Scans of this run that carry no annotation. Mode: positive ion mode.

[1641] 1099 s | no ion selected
DOMINANT (over 30%):
692.4716,693.3962,816.7466,806.5765
INTERMEDIATE (10 to 30%):
818.8979,833.7067,694.5429,820.7475,832.7013,834.5800,817.9028,805.6970,808.6223,831.2532,734.4714,792.9349,762.5897,848.2502,807.6948,835.8024,854.4193,752.8333,821.6669
MINOR (up to 10%):
790.8229,860.1688,697.2558,699.5833,751.7120

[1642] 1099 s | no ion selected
DOMINANT (over 30%):
692.4996,816.6915,818.6129,806.6558,821.6524
INTERMEDIATE (10 to 30%):
834.8525,750.5356,805.5364,694.4570,761.6700,693.4627,807.6154,809.5312,606.0839,875.5833,791.5797,831.8192,833.0685,633.0128,808.8303,739.3333,815.6674
MINOR (up to 10%):
667.5833,685.7941,793.4134,609.2757,790.9092,679.1586

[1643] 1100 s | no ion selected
DOMINANT (over 30%):
692.4565,834.6749,816.6103,806.5364,807.5781,817.6529
INTERMEDIATE (10 to 30%):
833.5591,804.6718,734.5175,694.6149,708.9883,652.3348,836.8361,862.1667,831.0414,693.6499,760.6693,739.3074,779.0000,818.7025,790.7500,841.6873
MINOR (up to 10%):
832.6406,735.7543,774.3448,691.8333,766.1667,627.1667

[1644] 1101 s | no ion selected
DOMINANT (over 30%):
692.4576,693.5439,816.6566,834.5572,835.7711,806.5493
INTERMEDIATE (10 to 30%):
790.6194,832.5635,734.4447,706.3357,838.0853,793.4917,751.5837,821.9172,627.4173,807.5942,778.7250,818.6281,817.8083,735.8347,600.2508,733.6667
MINOR (up to 10%):
748.6674,846.9053,819.7955,837.3375,791.7500,797.1668

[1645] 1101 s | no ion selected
DOMINANT (over 30%):
692.4487,834.5703,816.6289
INTERMEDIATE (10 to 30%):
765.0344,790.5829,817.7755,818.7041,806.6801,805.5106,832.5427,835.3997,804.1012,810.6526,693.4637
MINOR (up to 10%):
819.6309,844.8240,694.7591,792.7500,691.4361,615.2509,768.5007,807.4457,745.7524,808.5837,678.3336,831.3571,833.4026,763.6677

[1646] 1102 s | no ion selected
DOMINANT (over 30%):
692.4933,818.6948,816.6718,806.5535,820.0731,817.7208
INTERMEDIATE (10 to 30%):
835.6617,834.4532,728.9170,832.6433,807.8069,808.5256,790.9595,693.3765,751.5138,606.1756,694.5833,745.2516,666.3350,671.6258
MINOR (up to 10%):
753.6728,830.5880,734.5236,721.4181,719.2513,892.6672,659.4167,626.1667

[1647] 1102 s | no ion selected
DOMINANT (over 30%):
692.5682,834.6944,806.4479,833.7721,816.6171,807.5554,817.6531,805.6730,625.4246
INTERMEDIATE (10 to 30%):
818.6389,694.6601,866.4172,795.6638,835.3994,820.7808,819.5554,693.5095,717.3333,780.7007,689.0844,837.4067,726.6674,808.5150,680.0833,639.0013,831.4380,843.4181,838.5895

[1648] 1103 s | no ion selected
DOMINANT (over 30%):
692.4378,816.8293,806.7615,808.6807
INTERMEDIATE (10 to 30%):
835.6544,820.6332,818.7551,817.6502,819.5536,853.3336,834.7474,693.6042,843.8361,691.5741,617.3353,791.5965,833.5943,735.6403,734.5001,822.6956,806.2167,785.5847,631.7112,694.6667,829.5833,750.6567
MINOR (up to 10%):
761.4188,849.2500

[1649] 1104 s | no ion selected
DOMINANT (over 30%):
692.5176
INTERMEDIATE (10 to 30%):
816.7455,806.6489,778.6499,835.6192,693.4572,821.7070,834.6459,820.9505,706.0901,752.5845
MINOR (up to 10%):
734.5125,720.6703,828.8359,691.4541,673.5007,790.5107,815.7137,750.5843,804.7645,749.6667,822.9174,802.9120,832.8484,817.8892,676.2577,723.3353,819.0275

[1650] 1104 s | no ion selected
DOMINANT (over 30%):
692.3395,816.5690,834.7034,693.5582,807.5511,806.6409
INTERMEDIATE (10 to 30%):
817.7977,818.5441,805.6400,778.5901,734.7419,780.4381,832.7242,820.4286,691.6077,836.7576,669.1671,814.7477
MINOR (up to 10%):
616.9196,749.6954,751.7428,791.9030,790.7780,830.5024,822.6094,611.1689,774.0007,750.8353

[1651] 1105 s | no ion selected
DOMINANT (over 30%):
692.4052,834.4842,806.5828,818.6900
INTERMEDIATE (10 to 30%):
693.4734,805.8146,778.7251,646.5869,832.5656,749.4962,816.7036,660.5000,691.5903,805.0236,835.5723,730.3535,817.6717,684.8991,664.3604,820.8348,694.6317,751.7149,677.3583,855.0837,714.5103,662.0907
MINOR (up to 10%):
734.9012,614.4167

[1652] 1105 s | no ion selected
DOMINANT (over 30%):
806.6216,692.5868,816.6674,834.4521,817.6344,693.5679,818.5136
INTERMEDIATE (10 to 30%):
808.5817,750.5314,652.9167,790.6002,824.6675,835.6703,674.4172,848.4167,611.1667,819.9061,833.1375,765.9167,833.7825,694.6696,721.1716,821.8333,763.5010
MINOR (up to 10%):
758.3346,772.9188,836.6740,777.9167

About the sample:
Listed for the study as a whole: Homo sapiens, Mus musculus
Instrument: TSQ Altis
Study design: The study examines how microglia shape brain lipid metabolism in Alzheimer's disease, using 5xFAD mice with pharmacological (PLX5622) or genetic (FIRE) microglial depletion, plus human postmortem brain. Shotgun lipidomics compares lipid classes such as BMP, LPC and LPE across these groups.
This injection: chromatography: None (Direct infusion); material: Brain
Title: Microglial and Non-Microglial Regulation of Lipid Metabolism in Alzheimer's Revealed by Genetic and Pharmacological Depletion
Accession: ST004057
